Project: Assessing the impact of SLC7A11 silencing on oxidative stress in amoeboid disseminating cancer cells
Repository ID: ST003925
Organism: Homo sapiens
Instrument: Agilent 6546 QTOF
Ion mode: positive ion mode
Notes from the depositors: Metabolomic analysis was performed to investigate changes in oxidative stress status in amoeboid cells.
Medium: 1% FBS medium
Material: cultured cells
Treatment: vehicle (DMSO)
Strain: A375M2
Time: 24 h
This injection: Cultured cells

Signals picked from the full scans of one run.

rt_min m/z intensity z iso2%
12.51 1154.249 8.6e3 - -
12.51 1298.032 8.6e3 2 -
12.51 1047.437 8.6e3 - -
12.51 1154.368 8.2e3 3 -
12.51 1154.583 8.2e3 3 -
12.51 1038.931 7.9e3 - -
12.51 1169.139 7.6e3 3 -
12.51 1298.156 7.3e3 2 -
12.51 1299.287 6.7e3 - -
12.51 1503.464 6.1e3 - -
12.53 1478.055 1.4e4 - -
12.53 942.844 9.8e3 - -
12.53 1163.821 9.4e3 - -
12.53 1478.634 8.3e3 - -
12.53 1166.369 7.8e3 - -
12.53 1164.160 7.1e3 - -
12.53 1308.922 6.5e3 - -
12.54 1036.932 1.3e4 - -
12.54 1037.535 9.6e3 - -
12.54 1296.041 8.8e3 - -
12.54 1293.045 8.4e3 - -
12.54 1309.156 7.6e3 - -
12.54 1172.030 7.2e3 - -
12.54 1039.543 6.8e3 - -
12.54 1047.633 6.6e3 - -
12.56 1278.052 9.8e3 - -
12.56 1315.284 9.6e3 - -
12.56 1047.331 8.9e3 - -
12.56 1309.169 8.3e3 - -
12.56 1503.186 8.2e3 - -
12.56 1163.605 7.4e3 3 -
12.56 1315.151 7.4e3 - -
12.56 1163.586 7.3e3 3 -
12.58 1149.711 2.0e4 - -
12.58 1163.702 9.8e3 - -
12.58 1309.034 8.6e3 - -
12.58 1149.609 8.0e3 3 -
12.58 1308.912 7.4e3 2 -
12.58 1308.786 6.8e3 - -
12.58 1308.802 6.7e3 - -
12.58 1022.315 6.5e3 - -
12.58 1320.287 6.3e3 - -
12.58 1164.142 6.2e3 - -
12.59 1460.309 8.5e3 - -
12.59 1277.668 8.2e3 - -
12.59 1163.477 6.3e3 3 -
12.61 1035.120 8.8e3 - -
12.61 1164.033 8.6e3 - -
12.61 1309.052 8.6e3 - -
12.61 1495.895 5.5e3 - -
12.63 1035.143 7.4e3 - -
12.66 1293.671 9.3e3 - -
12.66 1150.044 8.3e3 - -
12.66 657.223 8.2e3 - -
12.66 1035.043 7.1e3 - -
12.66 497.161 5.9e3 - -
12.66 1309.668 5.4e3 - -
12.68 941.130 7.4e3 - -
12.68 1135.813 6.2e3 - -
12.73 443.182 3.3e4 1 -
12.73 1309.310 7.6e3 - -
12.74 1136.146 6.1e3 - -
12.76 1163.829 5.9e3 - -
12.78 351.092 1.5e4 - -
12.78 1277.759 5.4e3 - -
12.79 1149.823 6.0e3 - -
12.81 328.157 1.6e4 - -
12.81 306.176 1.3e4 - -
12.84 497.161 6.1e3 - -
12.86 1309.439 6.3e3 - -
12.89 1222.450 8.3e3 - -
12.89 1222.755 7.2e3 - -
12.89 1069.520 6.8e3 - -
12.91 1222.178 1.1e4 - -
12.91 1222.031 1.1e4 - -
12.91 1222.326 1.1e4 - -
12.91 1069.653 8.0e3 - -
12.93 1222.474 9.2e3 - -
12.93 1222.600 7.3e3 - -
12.93 1069.776 7.0e3 - -
12.93 1069.537 6.6e3 - -
12.94 1222.625 8.1e3 - -
12.94 1069.791 6.8e3 - -
12.94 1222.050 5.3e3 - -
12.99 1240.041 7.5e3 - -
12.99 1240.339 6.8e3 - -
13.03 1240.183 7.2e3 - -
13.03 390.876 6.4e3 - -
13.04 483.180 6.7e3 - -
13.06 523.172 2.1e4 1 -
13.06 1085.156 5.7e3 - -
13.08 327.172 6.9e3 - -
13.08 356.152 5.7e3 - -
13.09 147.078 1.2e4 - -
13.13 428.822 5.4e3 - -
13.16 346.253 9.3e3 - -
13.19 313.193 1.9e4 - -
13.24 389.245 1.2e4 - -
13.24 471.299 9.5e3 - -
13.26 301.111 8.5e3 - -
